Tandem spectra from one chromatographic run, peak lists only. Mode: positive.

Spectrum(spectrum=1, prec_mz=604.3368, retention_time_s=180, ms2={555.3118: 100.0, 248.1215: 38.8, 556.3125: 24.0, 340.1695: 17.4, 226.1174: 13.4, 453.2502: 13.2, 147.0759: 11.9, 183.1485: 9.2, 458.2558: 7.7, 173.1302: 7.4, 459.2658: 7.1, 312.1641: 7.1, 198.1203: 7.0, 557.3070: 6.6, 230.1084: 6.5, 308.1922: 6.5, 295.1368: 6.2, 522.2554: 6.2})

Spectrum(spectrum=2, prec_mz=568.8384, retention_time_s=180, ms2={230.1138: 100.0, 226.1021: 14.3, 215.1339: 11.8, 231.1063: 11.1, 226.1215: 11.0, 484.2366: 10.8, 268.1694: 10.5, 311.1302: 10.3, 229.1141: 10.1, 198.1202: 9.7, 177.0467: 9.5, 214.1180: 9.4, 227.1154: 9.2, 567.2303: 9.0, 244.1296: 8.7, 195.1030: 8.4, 231.0732: 8.2, 375.1526: 8.1})

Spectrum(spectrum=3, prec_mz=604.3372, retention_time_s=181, ms2={555.3109: 100.0, 556.3114: 33.4, 340.1603: 26.0, 248.1229: 16.3, 226.1142: 12.1, 147.0731: 11.4, 173.1297: 9.8, 453.2415: 9.4, 537.2845: 8.2, 211.1399: 6.8, 301.1479: 5.9, 458.2506: 5.3, 230.1152: 5.3, 425.2469: 5.3, 557.3132: 5.2, 341.1703: 5.0, 198.1214: 4.5, 468.2540: 4.3})

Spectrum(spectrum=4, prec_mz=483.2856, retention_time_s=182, ms2={215.1376: 100.0, 316.1826: 24.8, 211.1446: 17.5, 294.1790: 13.5, 368.2210: 12.4, 349.6845: 11.6, 126.0645: 11.3, 217.1412: 10.8, 216.1409: 10.7, 409.2443: 9.8, 244.1482: 9.5, 203.0704: 9.4, 98.0579: 9.0, 330.2225: 8.3, 434.2281: 7.9, 254.1496: 7.7, 422.8460: 7.1, 246.0163: 7.0})

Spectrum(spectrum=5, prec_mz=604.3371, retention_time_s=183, ms2={555.3162: 100.0, 248.1205: 43.1, 556.3121: 38.7, 340.1564: 36.0, 226.1158: 19.0, 130.0499: 16.7, 173.1273: 16.3, 453.2342: 11.3, 227.1174: 10.0, 243.0968: 10.0, 425.2536: 9.7, 230.1161: 8.5, 557.2992: 8.2, 408.2296: 7.9, 445.2084: 7.9, 201.1219: 7.6, 183.1429: 7.5, 233.1248: 7.5})

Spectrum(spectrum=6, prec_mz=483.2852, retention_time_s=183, ms2={215.1385: 100.0, 216.1357: 21.7, 211.1459: 18.0, 316.1856: 16.7, 308.1926: 8.4, 421.2798: 7.5, 313.1715: 6.7, 346.1618: 6.6, 312.3076: 6.4, 312.1891: 5.7, 409.2198: 5.3, 391.2281: 5.2, 217.1201: 5.1, 148.0239: 5.1, 263.1391: 5.1, 155.0874: 4.9, 199.1483: 4.7, 325.1758: 4.6})

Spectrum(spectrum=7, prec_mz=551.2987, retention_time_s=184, ms2={200.1368: 100.0, 228.1336: 65.2, 326.2104: 48.5, 183.1092: 32.2, 325.1824: 23.0, 215.1364: 22.4, 201.1405: 19.6, 316.1880: 18.9, 251.1163: 13.5, 381.1622: 12.6, 202.1573: 11.1, 231.1149: 11.0, 390.2151: 10.4, 388.2259: 10.3, 487.2576: 10.2, 175.9872: 10.0, 229.1545: 9.8, 250.1104: 9.1})

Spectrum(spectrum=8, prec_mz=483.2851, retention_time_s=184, ms2={215.1372: 100.0, 316.1792: 21.2, 216.1371: 19.8, 392.2299: 15.3, 316.2029: 13.3, 231.1502: 11.7, 183.1509: 11.4, 169.1396: 11.2, 195.0729: 11.1, 463.2415: 10.8, 308.1985: 10.5, 181.0997: 10.1, 211.1376: 10.1, 217.1492: 10.0, 391.2370: 10.0, 411.2065: 10.0, 389.1976: 9.7, 311.2090: 9.2})

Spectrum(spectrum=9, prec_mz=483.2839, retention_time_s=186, ms2={215.1349: 100.0, 183.1510: 18.3, 216.1406: 14.3, 309.1978: 13.3, 383.7304: 12.9, 169.1315: 11.1, 267.1703: 9.6, 312.1775: 9.6, 101.0775: 9.5, 429.2134: 9.5, 211.1467: 9.4, 215.0927: 9.4, 253.1103: 9.2, 357.1850: 9.2, 469.2367: 8.8, 323.1676: 8.6, 86.0961: 8.5, 195.1499: 8.2})

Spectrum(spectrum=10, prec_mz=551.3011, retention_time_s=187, ms2={200.1358: 100.0, 326.2061: 85.3, 228.1268: 49.4, 195.1126: 33.2, 229.1574: 33.2, 173.1263: 32.1, 462.1252: 31.7, 226.1256: 27.7, 209.1030: 26.9, 424.1723: 26.2, 150.0657: 24.7, 215.1359: 24.7, 230.1541: 23.2, 451.2398: 22.5, 118.0812: 22.1, 130.0513: 22.1, 201.1323: 22.1, 199.1127: 21.0})

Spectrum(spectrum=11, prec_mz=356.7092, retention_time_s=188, ms2={229.1527: 100.0, 230.1589: 16.8, 240.1446: 7.4, 223.1174: 6.5, 291.1660: 4.8, 183.1171: 4.8, 181.0911: 4.7, 337.2041: 4.6, 230.1173: 4.1, 300.1596: 3.7, 198.1142: 3.2, 183.1451: 2.8, 112.0846: 2.4, 197.1063: 2.4, 130.0831: 2.4, 208.1500: 2.3, 212.1462: 2.2, 155.1211: 2.2})

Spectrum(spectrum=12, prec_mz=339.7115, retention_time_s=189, ms2={244.1272: 100.0, 211.1816: 67.9, 169.1306: 52.8, 336.2299: 32.5, 326.0908: 24.7, 211.1571: 22.9, 239.1719: 22.5, 227.1021: 22.1, 147.0773: 21.4, 311.1998: 20.7, 183.1826: 18.8, 258.2474: 18.1, 103.0548: 17.7, 197.1267: 17.7, 176.1222: 17.3, 219.1342: 17.3, 183.0274: 17.0, 115.0845: 16.6})

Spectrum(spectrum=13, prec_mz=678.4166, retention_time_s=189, ms2={244.1281: 100.0, 678.4122: 95.6, 266.1229: 87.7, 205.1191: 81.0, 527.2776: 53.1, 239.1723: 45.8, 235.1186: 45.6, 363.1740: 44.0, 410.2046: 32.5, 278.1479: 30.7, 629.2912: 30.7, 118.0846: 30.0, 249.0970: 28.9, 527.2395: 28.9, 440.2324: 28.6, 229.1571: 28.4, 296.1569: 25.5, 435.2991: 24.2})

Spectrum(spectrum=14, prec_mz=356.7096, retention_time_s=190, ms2={229.1532: 100.0, 183.1126: 24.7, 165.1107: 20.7, 240.1434: 20.0, 337.2151: 18.5, 216.1043: 15.4, 180.0746: 14.1, 201.0411: 13.7, 237.1623: 13.7, 241.1579: 12.3, 153.0989: 11.0, 230.0984: 11.0, 234.1035: 10.8, 338.2395: 10.8, 354.0341: 10.8, 212.1948: 10.1, 212.1476: 9.9, 354.2391: 9.9})

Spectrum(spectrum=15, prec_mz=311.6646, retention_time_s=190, ms2={116.0687: 100.0, 245.1271: 38.9, 263.1396: 27.3, 120.0803: 23.6, 217.1284: 22.7, 120.0626: 19.7, 136.0760: 17.3, 264.1326: 17.3, 235.1593: 11.4, 166.0970: 10.6, 167.1089: 8.0, 233.1305: 7.9, 235.1186: 7.6, 163.1153: 7.4, 117.0798: 7.1, 261.1084: 6.3, 263.2374: 6.3, 303.1167: 5.4})

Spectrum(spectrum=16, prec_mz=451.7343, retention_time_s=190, ms2={229.1535: 100.0, 340.2178: 55.4, 215.1353: 38.0, 211.1853: 32.2, 350.1356: 28.3, 212.1365: 27.1, 440.2365: 26.4, 212.0973: 24.0, 195.1559: 22.1, 87.0427: 20.5, 434.2219: 20.2, 450.2209: 19.4, 361.1695: 19.0, 447.1721: 19.0, 309.1506: 18.6, 354.1035: 18.6, 211.1582: 17.8, 183.1527: 17.1})

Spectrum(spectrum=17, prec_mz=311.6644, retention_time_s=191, ms2={116.0695: 100.0, 245.1286: 32.4, 263.1363: 31.5, 217.1301: 23.4, 120.0823: 19.9, 235.1414: 17.8, 117.0728: 12.9, 246.1328: 9.6, 233.1307: 8.8, 136.0739: 8.6, 238.1144: 5.5, 121.0709: 5.5, 265.1476: 5.1, 213.1603: 4.6, 116.0237: 3.9, 207.1525: 3.9, 245.0928: 3.9, 218.1398: 3.5})

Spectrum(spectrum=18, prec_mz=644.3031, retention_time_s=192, ms2={644.3005: 100.0, 428.2144: 29.2, 530.3022: 16.6, 547.2380: 14.7, 331.1676: 13.4, 235.1184: 10.4, 278.1514: 8.8, 296.1570: 8.7, 363.1777: 8.7, 501.2466: 8.4, 323.1719: 8.3, 400.1773: 7.8, 603.3314: 7.0, 354.1711: 6.9, 616.2859: 6.9, 481.2714: 6.6, 628.2910: 6.6, 217.1284: 6.4})

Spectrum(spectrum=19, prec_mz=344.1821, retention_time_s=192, ms2={116.0675: 100.0, 229.1559: 53.0, 251.1492: 30.8, 166.0574: 27.8, 260.8570: 19.2, 152.0602: 16.9, 206.1247: 16.4, 86.0978: 14.4, 319.2127: 13.9, 127.0447: 13.4, 241.1284: 13.4, 249.1067: 13.4, 143.0849: 13.1, 234.1215: 12.6, 223.1530: 12.4, 227.1694: 10.9, 274.0416: 10.1, 252.1562: 9.9})

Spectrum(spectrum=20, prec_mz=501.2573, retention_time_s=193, ms2={230.1124: 100.0, 231.1176: 11.7, 337.2224: 11.5, 261.1201: 7.3, 213.0856: 7.0, 233.1275: 6.5, 183.1481: 6.1, 301.1884: 5.1, 365.2171: 4.2, 133.0619: 4.1, 245.1302: 4.0, 338.2224: 3.4, 252.1293: 3.3, 217.1311: 3.3, 155.0804: 3.2, 366.2251: 2.9, 399.2063: 2.9, 173.1330: 2.8})

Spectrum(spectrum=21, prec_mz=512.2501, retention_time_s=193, ms2={217.1317: 100.0, 229.1509: 91.0, 230.1118: 68.7, 230.1547: 42.8, 136.0785: 41.2, 199.1052: 39.9, 235.1195: 36.2, 261.1261: 35.4, 404.2193: 35.0, 121.0856: 33.7, 359.1990: 32.1, 360.2069: 30.0, 242.1732: 28.8, 174.1307: 27.1, 227.0909: 27.1, 118.0803: 26.3, 415.2326: 26.3, 484.2503: 26.3})

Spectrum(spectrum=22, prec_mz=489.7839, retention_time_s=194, ms2={326.2049: 100.0, 229.1554: 84.7, 327.2072: 38.8, 173.1251: 37.6, 453.2423: 31.2, 340.1570: 28.4, 201.1206: 17.2, 243.1061: 11.2, 115.0831: 9.4, 226.1183: 9.1, 398.2359: 8.3, 341.1581: 7.1, 323.1304: 6.9, 313.1526: 6.8, 298.1672: 6.7, 366.1590: 6.5, 328.2165: 6.3, 312.1732: 5.7})

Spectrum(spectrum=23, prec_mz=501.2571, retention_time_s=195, ms2={230.1113: 100.0, 173.1258: 12.6, 231.1122: 12.5, 215.1369: 11.4, 340.1613: 7.0, 213.0853: 6.2, 183.1486: 4.5, 261.1242: 3.6, 326.2120: 3.4, 116.0706: 3.1, 226.1189: 3.1, 365.2117: 3.0, 408.1884: 2.8, 155.0791: 2.7, 211.1419: 2.7, 201.1283: 2.6, 233.1322: 2.6, 316.1838: 2.6})

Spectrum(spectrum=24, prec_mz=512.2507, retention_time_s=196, ms2={173.1288: 100.0, 166.0803: 33.7, 502.2648: 29.9, 201.1255: 28.7, 506.2743: 26.1, 181.0915: 25.2, 366.1757: 24.0, 243.1127: 21.4, 452.2472: 20.8, 331.1506: 20.2, 350.1120: 19.7, 217.1019: 19.4, 295.1358: 19.4, 346.1326: 19.4, 265.1245: 18.8, 349.2260: 18.8, 500.2533: 18.2, 162.0874: 17.6})

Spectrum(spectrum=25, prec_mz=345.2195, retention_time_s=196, ms2={229.1531: 100.0, 251.1491: 49.1, 223.1512: 18.6, 110.0716: 13.0, 230.1550: 10.0, 116.0700: 6.4, 252.1504: 6.2, 86.0956: 4.0, 178.1285: 3.2, 224.1556: 2.5, 330.1922: 2.5, 183.1506: 2.4, 206.1297: 2.4})

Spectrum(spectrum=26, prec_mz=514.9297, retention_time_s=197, ms2={173.1229: 100.0, 201.1213: 36.4, 426.2474: 22.9, 215.1361: 22.4, 86.1002: 19.5, 227.1181: 17.6, 246.1122: 17.1, 244.1250: 16.6, 217.1481: 15.4, 453.7531: 14.6, 402.2013: 14.4, 213.1248: 13.9, 333.2040: 13.9, 171.1488: 13.4, 428.1861: 13.2, 488.2639: 13.2, 387.8833: 12.9, 166.0855: 12.4})

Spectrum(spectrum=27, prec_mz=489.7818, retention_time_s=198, ms2={326.2039: 100.0, 229.1536: 33.7, 173.1290: 20.8, 453.2403: 16.0, 226.1173: 14.6, 341.1258: 12.8, 230.1628: 12.5, 243.1024: 12.1, 455.2328: 11.4, 425.2694: 11.3, 420.1859: 10.9, 202.1251: 8.6, 107.0450: 8.5, 454.2357: 8.5, 340.1716: 8.3, 252.1309: 7.9, 326.1367: 7.9, 184.0725: 7.8})

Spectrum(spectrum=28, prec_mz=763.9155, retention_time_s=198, ms2={215.1403: 100.0, 226.1181: 80.5, 340.1556: 73.3, 453.2365: 32.9, 563.2645: 24.1, 312.1872: 23.5, 173.1247: 22.7, 422.1981: 22.4, 217.1179: 22.2, 228.1297: 20.7, 266.1376: 20.3, 588.3160: 20.1, 245.1311: 19.5, 589.3207: 17.9, 205.1162: 17.7, 653.3486: 17.1, 365.2190: 16.7, 198.1173: 16.0})

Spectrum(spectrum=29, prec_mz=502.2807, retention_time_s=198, ms2={173.1262: 100.0, 201.1229: 60.0, 215.1385: 57.7, 231.0954: 36.6, 226.1211: 31.5, 230.1120: 30.1, 243.0979: 28.1, 243.1421: 25.3, 479.2301: 22.4, 193.1235: 20.7, 240.1701: 20.2, 295.1378: 19.6, 313.0352: 19.6, 295.1875: 18.8, 453.2330: 18.5, 400.7057: 18.2, 217.0793: 17.3, 326.2097: 17.3})

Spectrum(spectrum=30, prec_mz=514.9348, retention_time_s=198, ms2={245.1129: 100.0, 171.1495: 16.8, 246.1124: 13.7, 199.1417: 13.2, 342.1835: 13.0, 455.2659: 8.9, 217.1351: 6.9, 358.2104: 6.7, 195.1118: 5.8, 472.2969: 5.3, 414.2138: 4.5, 427.2661: 4.0, 296.1935: 4.0, 247.1220: 3.8, 172.1494: 3.7, 233.1561: 3.6, 181.0934: 3.5, 373.1752: 3.4})

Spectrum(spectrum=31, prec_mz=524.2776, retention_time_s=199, ms2={199.1425: 100.0, 425.2081: 88.4, 171.1451: 57.1, 425.7035: 32.1, 245.1150: 19.3, 426.2052: 17.8, 217.1330: 13.7, 524.2700: 12.5, 449.2478: 9.2, 508.2510: 8.7, 398.2082: 8.7, 296.1918: 8.2, 480.2480: 7.6, 200.1444: 7.6, 509.2557: 7.2, 246.1178: 6.9, 266.1046: 6.5, 395.1648: 6.1})

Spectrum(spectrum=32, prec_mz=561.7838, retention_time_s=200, ms2={235.1438: 100.0, 263.1353: 95.5, 230.1124: 60.8, 217.1334: 39.5, 136.0753: 37.8, 264.1439: 27.8, 527.2974: 27.4, 359.2097: 26.2, 430.7180: 25.0, 561.7769: 22.3, 431.2208: 15.3, 245.1286: 14.9, 528.2960: 13.6, 337.2218: 12.2, 502.2610: 11.7, 360.1984: 9.6, 213.0836: 8.3, 519.2502: 7.5})

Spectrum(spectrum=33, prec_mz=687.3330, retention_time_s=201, ms2={229.1526: 100.0, 440.2497: 48.5, 217.0810: 24.3, 230.1546: 18.0, 212.1010: 14.7, 534.2154: 14.0, 441.2502: 12.0, 619.2708: 11.1, 288.1183: 9.7, 309.1407: 6.9, 687.3276: 6.2, 183.1482: 5.5, 535.2271: 5.3, 185.0908: 4.4, 343.1945: 4.4, 516.2066: 4.3, 553.3314: 4.3, 647.3068: 4.0})

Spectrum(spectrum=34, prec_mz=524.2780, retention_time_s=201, ms2={171.1488: 100.0, 425.2005: 89.4, 229.1534: 83.6, 425.7076: 69.0, 199.1407: 68.6, 480.2566: 60.7, 172.1498: 58.2, 245.1093: 53.7, 200.1442: 27.2, 508.2530: 26.1, 449.2523: 24.6, 296.2021: 22.7, 524.2767: 21.0, 267.1093: 20.8, 426.7081: 20.8, 171.1215: 18.9, 494.2781: 17.2, 313.1233: 16.8})

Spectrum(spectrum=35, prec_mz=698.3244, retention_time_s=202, ms2={229.1523: 100.0, 217.0812: 48.0, 462.2325: 41.8, 698.3215: 40.6, 575.3063: 32.7, 440.2523: 31.0, 484.2190: 27.8, 288.1178: 27.7, 185.0872: 18.0, 230.1505: 17.0, 365.1782: 15.8, 189.0862: 14.9, 347.1744: 13.4, 171.0750: 12.8, 230.1017: 12.4, 349.1411: 12.2, 218.0740: 12.1, 466.2012: 11.3})

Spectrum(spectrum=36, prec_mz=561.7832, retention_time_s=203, ms2={263.1376: 100.0, 235.1419: 95.6, 230.1117: 51.5, 217.1319: 42.2, 136.0744: 36.4, 245.1249: 24.9, 264.1429: 24.4, 430.7144: 21.4, 527.2852: 15.8, 431.2112: 15.1, 359.2086: 14.2, 431.7242: 10.9, 236.1509: 10.5, 361.1965: 9.4, 360.1947: 9.0, 507.2640: 7.7, 357.1805: 6.7, 337.2148: 6.6})

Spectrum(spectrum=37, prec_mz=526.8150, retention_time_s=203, ms2={229.1528: 100.0, 526.8185: 36.4, 169.1295: 22.1, 230.1579: 19.1, 410.2445: 12.6, 171.1460: 12.4, 200.1494: 8.9, 199.1414: 8.7, 424.2152: 8.0, 254.1540: 6.8, 148.0692: 6.7, 396.6584: 6.3, 308.1956: 6.2, 350.2142: 6.1, 523.3185: 6.1, 325.2068: 6.1, 339.2412: 6.0, 217.1189: 5.9})

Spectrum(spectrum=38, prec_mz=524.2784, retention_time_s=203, ms2={229.1509: 100.0, 199.1429: 23.0, 169.1320: 20.5, 116.0682: 15.5, 245.1206: 14.3, 481.3275: 13.4, 171.1464: 12.8, 425.2144: 11.4, 209.1399: 9.7, 252.1352: 9.6, 501.9841: 9.6, 169.1051: 9.2, 183.1528: 9.2, 227.1057: 9.1, 131.1146: 8.9, 458.2750: 8.9, 353.2325: 8.8, 224.9962: 8.4})

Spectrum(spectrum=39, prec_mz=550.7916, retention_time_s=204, ms2={230.1123: 100.0, 365.2175: 10.2, 263.1395: 8.0, 235.1415: 7.4, 213.0884: 6.4, 245.1266: 6.2, 217.1298: 6.1, 231.1166: 5.9, 507.2551: 5.8, 252.1294: 4.3, 337.2196: 4.2, 183.1487: 4.1, 360.1852: 4.1, 116.0679: 3.3, 399.2007: 3.3, 136.0727: 3.2, 155.0875: 3.0, 240.1727: 2.9})

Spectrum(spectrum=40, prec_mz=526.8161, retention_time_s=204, ms2={229.1536: 100.0, 116.0572: 21.3, 197.1279: 15.0, 143.1246: 14.1, 230.1526: 13.9, 104.0522: 13.3, 198.1289: 13.3, 239.1476: 11.5, 168.1151: 10.5, 107.0569: 10.3, 199.1375: 10.3, 498.2742: 10.0, 86.0964: 9.9, 214.1489: 9.4, 367.2086: 9.4, 481.2624: 9.4, 124.0173: 9.0, 205.0983: 8.1})

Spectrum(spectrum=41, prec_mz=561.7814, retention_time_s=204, ms2={263.1375: 100.0, 235.1432: 91.3, 361.1945: 33.5, 229.1490: 32.1, 217.1282: 31.8, 230.1154: 21.6, 231.1163: 21.6, 527.3094: 21.6, 185.0351: 21.0, 369.1882: 20.7, 118.0908: 18.9, 442.2259: 18.9, 159.0940: 18.4, 116.0690: 17.2, 373.1928: 16.3, 316.1578: 15.2, 147.0478: 14.9, 197.1344: 14.9})

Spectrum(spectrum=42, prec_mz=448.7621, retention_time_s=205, ms2={171.1489: 100.0, 199.1454: 78.4, 116.0682: 78.0, 172.1488: 33.0, 342.1761: 32.3, 132.1044: 31.9, 117.0718: 28.7, 278.1756: 23.8, 125.0944: 21.6, 279.1404: 21.3, 371.1732: 20.2, 200.1488: 19.9, 228.0821: 18.8, 302.0775: 18.8, 284.0748: 17.4, 430.2829: 16.7, 344.2026: 16.3, 287.1446: 16.0})

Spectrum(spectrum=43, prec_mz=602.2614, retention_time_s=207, ms2={217.1315: 100.0, 116.0679: 60.0, 602.2648: 54.8, 263.1378: 48.9, 360.1946: 44.8, 487.2135: 41.8, 243.0772: 39.6, 340.1290: 32.6, 409.2707: 29.2, 459.2199: 27.8, 245.1282: 27.4, 340.1046: 26.7, 205.1120: 26.3, 215.0842: 24.8, 165.1015: 24.1, 217.1023: 23.0, 438.2305: 22.6, 483.2402: 21.5})

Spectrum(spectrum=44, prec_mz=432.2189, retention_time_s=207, ms2={120.0797: 100.0, 227.1019: 52.0, 223.1018: 25.8, 116.0646: 21.4, 244.1186: 18.9, 199.1095: 18.6, 326.1702: 18.1, 217.1286: 17.8, 76.0391: 15.8, 223.1575: 15.0, 121.0843: 14.7, 200.1082: 14.4, 256.0298: 14.2, 228.1193: 13.6, 245.1188: 13.1, 147.0630: 12.8, 314.1026: 12.2, 422.2336: 12.2})

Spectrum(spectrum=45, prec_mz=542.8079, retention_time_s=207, ms2={360.1858: 100.0, 263.1406: 43.4, 361.1951: 35.6, 282.1089: 24.0, 250.9175: 22.4, 169.1279: 21.6, 480.4880: 21.3, 249.9389: 21.0, 195.1110: 20.2, 240.1794: 19.4, 208.9505: 18.1, 226.1557: 17.5, 230.1024: 17.0, 387.1272: 16.7, 116.0686: 15.6, 313.1425: 15.4, 246.1276: 15.1, 470.4944: 14.6})

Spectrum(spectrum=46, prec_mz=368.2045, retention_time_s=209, ms2={116.0695: 100.0, 213.1549: 40.4, 217.1398: 33.2, 120.0784: 29.5, 185.1602: 26.0, 245.1269: 25.8, 117.0716: 24.3, 229.1558: 20.0, 278.1299: 16.5, 343.1664: 14.3, 92.0550: 13.9, 183.1508: 13.9, 223.1393: 12.1, 211.1267: 11.9, 246.1222: 11.9, 136.0760: 11.5, 201.1314: 11.3, 263.1078: 11.3})

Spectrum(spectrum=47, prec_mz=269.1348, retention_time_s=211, ms2={269.1365: 100.0, 225.0695: 11.3, 267.1176: 9.6, 197.0974: 7.6, 227.0654: 6.8})

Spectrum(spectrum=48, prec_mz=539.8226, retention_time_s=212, ms2={229.1534: 100.0, 342.1827: 38.3, 539.8260: 38.1, 197.1235: 25.2, 169.1315: 24.3, 143.0890: 18.4, 181.1039: 17.5, 441.2466: 15.6, 263.1066: 15.0, 333.2087: 15.0, 245.9492: 14.7, 189.0937: 13.8, 120.0870: 13.6, 115.0856: 13.1, 413.9255: 12.9, 191.9493: 12.5, 294.1796: 12.5, 314.0918: 12.5})

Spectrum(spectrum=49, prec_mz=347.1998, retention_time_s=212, ms2={171.1465: 100.0, 199.1430: 56.6, 172.1506: 9.5, 245.1230: 8.1, 150.0477: 5.9, 188.0669: 5.8, 235.1019: 5.3, 329.2024: 5.1, 222.1320: 4.9, 218.0955: 4.7, 221.1277: 4.7, 132.1010: 4.4, 308.1626: 4.4, 171.0977: 4.3, 189.0947: 4.3, 198.0539: 4.2, 199.1106: 4.1, 213.1305: 4.0})

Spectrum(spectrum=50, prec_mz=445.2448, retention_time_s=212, ms2={263.1377: 100.0, 383.2261: 90.8, 229.1538: 70.1, 235.1416: 68.7, 286.1753: 43.2, 217.1301: 34.8, 245.1249: 26.5, 399.1989: 24.6, 264.1385: 22.8, 136.0743: 19.7, 384.2326: 17.0, 230.1620: 16.0, 236.1470: 10.2, 360.1918: 10.2, 246.1244: 7.8, 337.2164: 7.4, 287.1737: 7.3, 417.2194: 7.2})

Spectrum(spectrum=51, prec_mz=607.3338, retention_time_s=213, ms2={230.1124: 100.0, 337.2236: 24.0, 231.1161: 14.2, 594.3295: 12.6, 365.2102: 10.1, 183.1450: 6.4, 185.1632: 5.2, 213.0860: 5.1, 595.3255: 5.0, 376.2236: 5.0, 399.2014: 4.1, 136.0774: 3.8, 252.1366: 3.8, 213.1649: 3.7, 217.1312: 3.6, 230.0721: 3.3, 240.1713: 2.9, 211.1423: 2.5})

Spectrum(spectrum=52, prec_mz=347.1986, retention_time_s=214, ms2={171.1457: 100.0, 199.1426: 77.8, 263.1345: 20.0, 342.1742: 17.8, 188.0715: 15.8, 347.2018: 14.7, 335.1747: 13.1, 122.1040: 12.5, 285.1181: 11.9, 301.0757: 11.9, 305.1596: 11.1, 334.1722: 11.1, 336.1618: 11.1, 290.1877: 10.8, 222.1187: 9.4, 313.1250: 8.1})

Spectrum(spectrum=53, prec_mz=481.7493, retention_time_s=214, ms2={120.0791: 100.0, 223.1081: 73.1, 227.0990: 25.5, 224.1140: 21.9, 217.1329: 18.7, 169.0946: 16.7, 245.1261: 16.0, 326.1634: 15.1, 199.1058: 13.4, 143.1176: 12.5, 219.1474: 12.5, 415.2290: 10.4, 342.1821: 9.6, 316.1663: 9.4, 425.2469: 8.1, 471.2167: 7.8, 268.1656: 7.2, 395.2316: 6.5})

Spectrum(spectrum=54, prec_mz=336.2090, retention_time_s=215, ms2={120.0790: 100.0, 132.0995: 89.9, 199.1409: 60.1, 86.0960: 48.9, 171.1488: 41.0, 245.1295: 21.9, 212.1354: 16.9, 126.0510: 16.6, 279.1592: 16.0, 296.1974: 14.7, 294.1866: 14.0, 314.1793: 13.0, 218.1209: 12.6, 121.0829: 11.6, 221.0559: 10.1, 251.1170: 9.6, 277.1541: 9.6, 87.0933: 9.0})

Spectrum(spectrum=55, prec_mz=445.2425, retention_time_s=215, ms2={263.1371: 100.0, 235.1413: 99.2, 229.1506: 79.7, 399.2051: 67.3, 136.0748: 51.1, 400.2207: 28.3, 383.2235: 28.1, 155.0780: 24.8, 384.2198: 23.4, 236.1433: 22.4, 217.1260: 21.6, 302.1437: 20.3, 173.1228: 18.5, 245.1331: 18.5, 253.0258: 16.2, 201.1228: 15.4, 231.1578: 14.8, 174.1334: 14.4})

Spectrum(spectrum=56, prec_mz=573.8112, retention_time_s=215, ms2={199.1422: 100.0, 474.7507: 32.0, 171.1457: 28.7, 244.1259: 27.4, 455.2603: 23.7, 508.2385: 22.7, 344.1687: 21.8, 229.1571: 19.0, 475.7417: 16.9, 245.1264: 16.7, 475.2475: 16.7, 449.2420: 15.1, 234.1214: 14.4, 289.0561: 14.2, 306.1193: 14.0, 314.1942: 14.0, 267.0911: 13.8, 464.2640: 13.8})

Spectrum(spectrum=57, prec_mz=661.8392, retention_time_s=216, ms2={201.1220: 100.0, 300.1862: 89.5, 230.1125: 72.9, 173.1250: 53.1, 301.1930: 38.3, 244.1268: 28.7, 603.3361: 28.7, 659.9882: 28.7, 527.2894: 27.7, 202.1268: 25.1, 463.2520: 24.8, 435.2508: 24.4, 116.0654: 23.4, 174.1318: 22.1, 303.1592: 22.1, 255.1718: 21.4, 467.2173: 21.4, 213.1046: 20.8})

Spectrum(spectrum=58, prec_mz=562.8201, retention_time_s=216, ms2={230.1127: 100.0, 344.1745: 33.6, 261.1578: 18.7, 217.1329: 15.2, 171.1484: 14.4, 345.1891: 13.6, 337.2203: 13.6, 231.1141: 11.9, 245.1237: 11.1, 199.1410: 10.8, 472.2404: 10.8, 183.1497: 10.7, 343.1839: 10.7, 342.1786: 10.6, 227.1003: 9.0, 118.0849: 8.1, 365.2163: 7.4, 455.2580: 7.2})

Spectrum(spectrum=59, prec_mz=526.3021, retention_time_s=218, ms2={526.2996: 100.0, 227.1568: 20.0, 169.1340: 18.5, 215.1344: 17.2, 312.1735: 15.4, 413.2182: 15.3, 230.1093: 12.6, 213.1186: 11.5, 396.2288: 11.3, 158.0809: 10.0, 171.0886: 8.6, 267.1452: 7.6, 229.1564: 7.2, 395.2294: 7.2, 297.1887: 7.1, 395.2586: 6.9, 524.3412: 6.5, 227.0703: 6.3})

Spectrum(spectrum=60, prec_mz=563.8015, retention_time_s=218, ms2={230.1108: 100.0, 261.1628: 35.4, 162.0916: 29.2, 289.1569: 27.8, 365.2259: 27.3, 229.1456: 22.6, 245.1189: 17.8, 344.1895: 16.5, 290.1538: 14.8, 337.2209: 14.6, 399.1965: 14.6, 133.0629: 12.1, 245.0555: 12.1, 253.1465: 12.1, 395.2160: 11.6, 229.1079: 11.4, 317.1242: 11.0, 125.1056: 10.8})

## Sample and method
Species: Staphylococcus aureus
Instrument: maXis
Run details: extract: ethyl acetate/methanol 50/50, SPE Oasis HLB; material: bacterial isolate extract; clinical group: atopic dermatitis
Data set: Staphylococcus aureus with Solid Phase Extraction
